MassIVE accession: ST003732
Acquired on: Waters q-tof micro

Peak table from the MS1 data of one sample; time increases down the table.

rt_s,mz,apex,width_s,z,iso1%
32,240.107,1.5e3,2,-,-
33,132.077,4.8e3,2,-,-
33,258.112,4.4e3,3,-,-
33,261.087,1.4e3,2,-,-
33,118.087,6.0e3,3,1,7
33,241.155,3.1e3,4,-,-
34,232.155,5.8e3,3,1,14
34,122.072,8.0e3,2,-,-
34,144.049,2.6e3,2,-,-
34,146.118,2.5e3,2,-,-
34,131.118,2.0e3,2,-,-
34,265.112,1.5e3,2,-,-
34,371.227,1.4e3,3,1,18
34,261.132,2.6e3,2,-,-
34,239.149,2.5e3,3,-,-
34,409.181,1.6e3,1,-,-
34,156.043,1.4e3,2,-,-
34,89.060,1.4e3,3,-,-
34,116.071,8.5e3,4,-,-
34,260.186,2.4e3,1,-,-
34,321.133,2.1e3,1,-,-
34,327.203,1.8e3,2,-,-
34,195.123,1.5e3,4,-,-
34,160.037,1.5e3,2,-,-
34,202.181,5.3e3,2,1,11
34,162.113,3.8e3,4,-,-
34,277.105,2.9e3,2,-,-
34,187.097,2.1e3,3,-,-
34,217.105,1.7e3,2,-,-
34,441.333,1.7e3,2,1,16
35,152.071,2.6e3,2,-,-
35,133.087,2.4e3,3,-,-
35,296.067,1.6e3,3,1,11
35,170.082,1.6e3,2,1,16
35,132.103,1.5e3,4,-,-
36,585.376,4.3e3,2,-,-
36,226.179,1.8e3,2,1,19
37,302.198,4.5e3,3,-,-
37,120.081,3.1e3,6,-,-
37,362.759,1.7e3,3,-,-
37,243.183,6.1e3,3,2,47
38,193.139,4.0e3,3,-,-
39,175.149,2.3e3,3,-,-
39,707.252,1.7e3,3,-,-
39,250.178,3.6e3,3,1,22
39,266.151,1.6e3,4,-,-
39,228.197,2.8e3,3,-,-
41,263.080,2.0e3,2,-,-
41,460.266,1.4e3,3,-,-
41,471.307,6.6e3,3,-,-
41,415.211,4.0e3,3,-,-
41,425.135,1.9e3,3,-,-
42,119.086,1.7e3,3,-,-
43,768.538,2.1e3,3,-,-
43,395.129,1.6e3,2,-,-
44,343.295,2.2e3,2,-,-
45,381.249,2.4e3,2,1,25
45,395.124,1.4e3,1,-,-
45,240.233,4.0e3,5,1,25
45,381.253,2.1e3,3,-,-
46,478.320,2.9e3,3,-,-
46,200.238,2.6e3,3,-,-
46,280.137,2.2e3,3,1,27
47,301.286,5.1e3,3,1,19
47,435.297,6.2e3,3,-,-
48,452.323,1.2e4,3,1,28
48,317.196,7.1e3,3,1,24
48,480.350,1.6e3,3,-,-
48,550.280,3.7e3,3,1,39
48,457.276,1.4e3,3,-,-
48,505.223,7.0e3,3,1,31
48,436.298,1.5e3,3,-,-
49,441.793,1.6e3,1,1,18
49,163.076,1.4e3,3,-,-
50,543.178,1.6e3,6,-,-
50,214.253,4.7e3,3,1,20
50,526.862,4.6e3,4,2,36
51,351.243,2.1e3,4,3,74
51,697.338,3.1e3,3,-,-
51,693.262,2.5e3,2,-,-
51,319.287,2.4e3,3,-,-
51,274.275,2.0e3,2,1,20
51,526.362,6.4e3,5,1,31
51,654.304,4.2e3,3,1,25
51,698.357,1.1e4,3,1,37
51,711.353,7.4e3,3,1,42
51,675.282,5.6e3,3,1,38
51,363.311,2.0e3,4,1,39
52,653.300,9.6e3,4,-,-
52,692.260,6.1e3,4,-,-
52,230.248,3.5e3,4,-,-
52,556.441,2.6e3,2,1,42
52,600.468,1.7e3,3,-,-
52,424.363,2.4e3,3,1,39
52,512.415,4.3e3,3,1,31
52,468.388,4.0e3,3,1,45
52,407.336,1.4e3,4,-,-
52,372.311,2.4e3,3,1,18
54,371.326,1.9e3,3,-,-
54,301.142,5.8e3,3,1,18
